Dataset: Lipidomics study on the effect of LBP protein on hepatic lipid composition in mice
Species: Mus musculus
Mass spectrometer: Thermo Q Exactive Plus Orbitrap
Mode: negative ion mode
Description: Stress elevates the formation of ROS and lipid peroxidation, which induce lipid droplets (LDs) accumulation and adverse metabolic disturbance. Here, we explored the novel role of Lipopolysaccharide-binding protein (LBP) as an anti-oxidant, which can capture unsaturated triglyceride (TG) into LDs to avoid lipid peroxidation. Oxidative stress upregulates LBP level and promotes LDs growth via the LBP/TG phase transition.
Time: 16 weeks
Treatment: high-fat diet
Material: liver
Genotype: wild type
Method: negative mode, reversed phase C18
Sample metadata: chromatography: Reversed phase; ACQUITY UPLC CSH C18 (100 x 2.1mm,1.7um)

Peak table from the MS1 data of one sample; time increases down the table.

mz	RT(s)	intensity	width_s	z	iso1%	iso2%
371.898	531	6.3e4	10	-	-	-
929.530	531	6.3e4	6	-	-	-
549.164	531	5.8e4	10	-	-	-
513.340	531	5.3e4	8	-	-	-
404.926	531	5.2e4	8	-	-	-
513.376	531	4.8e4	8	-	-	-
255.195	531	4.6e4	8	-	-	-
893.489	533	2.3e5	8	1	55	24
215.030	533	1.2e5	14	-	-	-
335.889	533	1.0e5	83	-	-	-
254.937	533	9.3e4	10	-	-	-
527.355	533	7.4e4	11	-	-	-
309.169	533	6.1e4	11	-	-	-
325.860	533	5.6e4	11	-	-	-
339.251	533	5.6e4	12	-	-	-
443.862	533	5.5e4	11	-	-	-
375.876	533	5.5e4	11	-	-	-
1035.485	533	5.5e4	6	-	-	-
332.919	533	4.5e4	10	-	-	-
324.252	533	4.2e4	11	-	-	-
203.008	533	3.8e4	11	-	-	-
918.478	534	2.5e5	7	1	44	-
892.484	534	1.8e5	7	-	-	-
280.936	534	1.6e5	51	-	-	-
1002.437	534	1.3e5	6	-	-	-
934.448	534	1.2e5	8	1	76	-
440.885	534	1.0e5	11	-	-	-
598.850	534	8.8e4	11	-	-	-
1050.438	534	7.5e4	6	-	-	-
940.468	534	7.3e4	6	-	-	-
468.893	534	6.9e4	13	-	-	-
289.883	534	6.8e4	10	-	-	-
271.189	534	6.1e4	11	-	-	-
208.882	534	6.1e4	7	-	-	-
308.914	534	5.1e4	11	-	-	-
300.900	534	4.9e4	10	-	-	-
281.174	534	4.3e4	10	-	-	-
514.890	535	2.0e5	11	-	-	-
520.906	535	1.9e5	11	-	-	-
976.455	535	1.6e5	6	1	47	-
582.877	535	1.4e5	11	-	-	-
1128.454	535	1.2e5	6	-	-	-
456.858	535	1.2e5	13	-	-	-
954.474	535	1.2e5	7	-	-	-
530.862	535	1.2e5	11	-	-	-
987.469	535	1.1e5	7	-	-	-
508.872	535	1.1e5	6	-	-	-
914.465	535	1.1e5	6	1	62	-
322.902	535	1.0e5	11	-	-	-
932.491	535	1.0e5	6	-	-	-
588.895	535	9.2e4	11	-	-	-
208.631	535	9.2e4	8	-	-	-
982.451	535	9.2e4	6	-	-	-
1055.456	535	8.8e4	7	-	-	-
998.435	535	8.2e4	6	-	-	-
368.887	535	8.1e4	11	-	-	-
1070.424	535	7.8e4	6	-	-	-
524.845	535	7.3e4	13	-	-	-
504.862	535	7.0e4	10	-	-	-
374.904	535	7.0e4	10	-	-	-
356.919	535	6.2e4	10	-	-	-
215.163	535	5.9e4	24	-	-	-
330.919	535	5.6e4	11	-	-	-
498.846	535	4.7e4	10	-	-	-
282.250	535	4.6e4	8	-	-	-
299.220	535	4.5e4	12	-	-	-
254.915	537	1.9e5	13	-	-	-
745.479	537	1.8e5	32	-	-	-
214.996	537	1.5e5	470	-	-	-
211.881	537	1.3e5	7	-	-	-
873.545	537	1.3e5	6	-	-	-
269.174	537	7.3e4	14	-	-	-
336.939	537	6.2e4	12	-	-	-
240.869	537	5.7e4	10	-	-	-
329.231	537	4.9e4	10	-	-	-
247.808	538	1.2e5	11	-	-	-
1122.439	538	1.1e5	7	-	-	-
1027.476	541	1.9e5	10	-	-	-
285.205	541	1.8e5	40	-	-	-
500.364	542	2.2e5	21	-	-	-
287.221	542	1.4e5	14	-	-	-
230.027	544	1.8e5	36	-	-	-
233.101	545	1.8e5	38	-	-	-
210.948	548	2.7e5	7	-	-	-
843.543	548	2.5e5	11	-	-	-
216.005	548	2.2e5	110	-	-	-
394.888	549	2.6e5	6	-	-	-
310.929	549	2.1e5	6	-	-	-
326.901	549	1.5e5	6	-	-	-
294.177	549	1.0e5	5	-	-	-
227.090	551	9.7e4	5	-	-	-
316.255	552	1.2e5	34	-	-	-
1591.065	553	2.5e5	7	-	-	-
202.631	553	1.6e5	10	-	-	-
204.028	553	1.1e5	11	-	-	-
219.085	553	8.7e4	37	-	-	-
1696.083	555	2.3e5	7	1	98	-
803.471	555	2.1e5	5	-	-	-
922.504	555	1.8e5	10	1	54	-
989.487	555	1.5e5	7	-	-	-
457.314	555	1.4e5	13	-	-	-
699.474	555	1.3e5	61	-	-	-
443.298	555	1.3e5	28	-	-	-
908.491	555	1.2e5	8	-	-	-
225.111	555	1.1e5	11	-	-	-
255.158	555	1.0e5	29	-	-	-
202.636	555	9.5e4	10	-	-	-
955.511	555	7.7e4	7	-	-	-
214.952	555	7.4e4	28	-	-	-
916.535	556	2.1e5	8	1	77	-
377.270	556	1.7e5	15	-	-	-
213.111	556	1.7e5	110	-	-	-
837.541	556	1.7e5	11	-	-	-
846.582	556	1.4e5	5	-	-	-
257.174	556	1.4e5	12	-	-	-
307.034	556	1.2e5	12	-	-	-
217.636	556	1.2e5	7	-	-	-
692.447	556	1.0e5	7	-	-	-
217.641	556	9.2e4	5	-	-	-
255.195	556	8.4e4	30	-	-	-
1074.503	558	2.2e5	9	-	-	-
1016.473	558	2.1e5	8	-	-	-
1068.487	558	2.1e5	10	-	-	-
928.500	558	2.0e5	11	-	-	-
1084.461	558	1.3e5	8	1	65	-
267.195	558	1.1e5	15	-	-	-
217.106	558	7.2e4	32	-	-	-
273.132	558	6.9e4	18	-	-	-
230.954	559	2.7e5	40	-	-	-
306.935	559	1.9e5	54	-	-	-
797.529	559	1.7e5	5	-	-	-
820.546	559	1.3e5	15	-	-	-
493.239	559	1.3e5	34	-	-	-
1032.531	560	2.7e5	7	1	58	-
818.541	560	2.5e5	5	-	-	-
226.799	560	2.1e5	12	-	-	-
958.527	560	1.8e5	5	-	-	-
207.143	560	1.5e5	5	-	-	-
361.161	560	9.9e4	7	-	-	-
215.031	560	9.7e4	26	-	-	-
830.490	560	5.9e4	18	-	-	-
269.174	560	5.3e4	23	-	-	-
1522.076	562	2.0e5	4	-	-	-
880.532	562	1.7e5	5	-	-	-
953.425	562	1.2e5	5	-	-	-
213.075	562	8.9e4	55	-	-	-
824.540	562	4.6e4	10	-	-	-
1004.435	563	2.5e5	8	1	51	-
822.466	563	2.4e5	5	-	-	-
858.453	563	2.3e5	5	-	-	-
836.471	563	2.2e5	5	-	-	-
823.479	563	2.0e5	10	-	-	-
864.448	563	1.6e5	7	1	56	-
1175.768	563	1.5e5	5	-	-	-
1078.439	563	1.5e5	5	-	-	-
1021.415	563	1.1e5	6	-	-	-
852.483	563	1.1e5	7	-	-	-
1020.409	563	9.7e4	5	-	-	-
240.869	563	5.7e4	42	-	-	-
209.116	563	4.5e4	33	-	-	-
202.013	564	1.0e5	33	-	-	-
335.889	564	1.0e5	90	-	-	-
932.436	564	1.0e5	6	-	-	-
851.558	564	8.1e4	19	-	-	-
344.133	564	7.7e4	23	-	-	-
455.099	564	7.5e4	46	-	-	-
243.086	564	5.5e4	16	-	-	-
205.024	564	4.9e4	8	-	-	-
276.797	566	1.2e5	6	-	-	-
204.955	566	1.0e5	50	-	-	-
390.867	566	7.5e4	21	-	-	-
254.937	566	6.3e4	44	-	-	-
279.855	566	5.5e4	47	-	-	-
205.070	566	4.5e4	15	-	-	-
978.436	567	2.0e5	6	1	59	-
1030.450	567	2.0e5	7	-	-	-
890.460	567	1.9e5	11	1	73	-
1104.453	567	1.5e5	7	-	-	-
849.492	568	2.1e5	5	-	-	-
848.480	568	1.7e5	8	-	-	-
824.477	568	1.6e5	10	-	-	-
884.471	568	1.6e5	5	-	-	-
958.447	568	1.5e5	11	-	-	-
862.483	568	1.3e5	5	-	-	-
215.017	568	1.3e5	15	-	-	-
1046.423	568	1.3e5	6	-	-	-
916.466	568	1.3e5	7	-	-	-
841.572	568	1.2e5	6	-	-	-
377.083	568	1.2e5	14	-	-	-
241.106	568	1.0e5	34	-	-	-
289.127	568	6.1e4	47	-	-	-
269.138	568	5.7e4	23	-	-	-
513.376	568	4.8e4	18	-	-	-
208.063	568	4.7e4	25	-	-	-
1091.521	570	2.4e5	7	1	64	-
841.518	570	1.8e5	7	-	-	-
301.542	570	1.7e5	6	-	-	-
221.890	570	1.6e5	7	-	-	-
770.529	570	1.6e5	7	-	-	-
790.532	570	1.5e5	7	-	-	-
